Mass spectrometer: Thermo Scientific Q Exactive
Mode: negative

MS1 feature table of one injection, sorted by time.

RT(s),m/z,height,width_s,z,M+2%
159,145.087,1.6e6,8,-,-
159,347.208,1.5e6,7,-,-
159,491.251,1.5e6,7,-,-
159,201.113,1.4e6,9,-,-
159,419.194,1.2e6,6,-,-
159,195.066,1.2e6,5,-,-
159,461.276,9.8e5,7,-,-
159,113.025,9.3e5,7,-,-
159,235.098,8.0e5,4,-,-
159,97.030,7.8e5,5,-,-
159,346.196,7.1e5,6,-,-
159,85.029,6.9e5,9,-,-
159,478.226,6.9e5,4,-,-
159,365.163,6.8e5,4,-,-
159,302.169,6.6e5,4,-,-
159,681.378,6.4e5,2,-,-
159,516.291,5.7e5,3,-,-
159,272.159,5.0e5,3,-,-
159,75.009,5.0e5,3,-,-
159,87.045,4.9e5,3,-,-
159,405.250,4.8e5,3,-,-
159,445.173,4.7e5,4,-,-
159,215.165,1.3e6,6,-,-
159,153.056,1.3e6,12,-,-
159,197.118,1.0e6,11,-,-
159,362.191,8.7e5,5,-,-
159,173.082,8.5e5,6,-,-
159,95.050,7.2e5,8,-,-
159,101.061,7.2e5,3,-,-
159,194.906,6.6e5,2,-,-
159,405.287,6.1e5,4,-,-
159,361.224,9.5e5,7,-,-
159,433.245,8.3e5,6,-,-
159,131.071,7.1e5,7,-,-
159,391.199,7.0e5,4,-,-
159,493.266,6.1e5,4,-,-
159,271.626,5.9e5,5,-,-
159,290.133,5.9e5,4,-,-
159,143.035,5.3e5,9,-,-
159,473.275,1.5e6,12,-,-
159,170.997,1.4e6,6,-,-
159,151.076,1.3e6,6,-,-
159,328.149,7.4e5,5,-,-
159,203.056,6.5e5,4,-,-
159,300.117,5.4e5,3,-,-
160,391.162,1.3e6,5,-,-
160,477.272,1.0e6,7,-,-
160,359.245,7.6e5,11,-,-
160,183.066,1.5e6,8,-,-
160,115.040,1.2e6,14,-,-
160,401.147,8.2e5,7,-,-
160,151.040,7.4e5,3,-,-
160,260.122,6.0e5,3,-,-
160,304.149,5.9e5,5,-,-
160,193.087,5.0e5,4,-,-
160,885.550,1.6e6,4,1,-
160,199.061,1.5e6,7,-,-
160,461.250,1.4e6,4,2,-
160,141.092,1.1e6,4,-,-
160,347.135,8.4e5,9,-,-
160,369.265,8.0e5,8,-,-
160,449.203,7.2e5,7,-,-
160,459.188,6.5e5,4,-,-
160,274.138,6.0e5,5,-,-
160,186.122,5.8e5,2,-,-
160,378.141,5.2e5,2,-,-
160,332.180,5.2e5,3,-,-
161,171.066,1.6e6,7,-,-
161,349.151,1.6e6,3,-,-
161,479.374,1.5e6,4,-,-
161,377.182,1.4e6,8,-,-
161,137.061,1.3e6,9,-,-
161,223.029,1.3e6,3,-,-
161,167.071,1.1e6,13,-,-
161,203.093,1.0e6,7,-,-
161,183.103,1.0e6,8,-,-
161,417.251,9.6e5,4,-,-
161,141.056,9.3e5,10,-,-
161,389.147,9.1e5,5,-,-
161,123.082,8.9e5,5,-,-
161,333.193,8.0e5,5,-,-
161,345.119,7.6e5,13,-,-
161,505.266,6.1e5,2,-,-
161,187.061,1.2e6,12,-,-
161,857.519,1.0e6,3,-,-
161,299.027,1.0e6,3,-,-
161,139.040,9.1e5,8,-,-
161,155.108,7.2e5,5,-,-
161,411.204,5.8e5,3,-,-
161,291.145,4.8e5,2,-,-
161,195.103,1.4e6,8,-,-
161,247.119,1.2e6,4,-,-
161,245.140,1.0e6,6,-,-
161,275.150,7.1e5,6,-,-
161,432.197,7.0e5,3,-,-
161,286.138,6.4e5,5,-,-
161,305.125,6.1e5,3,-,-
161,318.164,5.5e5,4,-,-
162,217.072,1.6e6,3,-,-
162,261.098,1.2e6,7,-,-
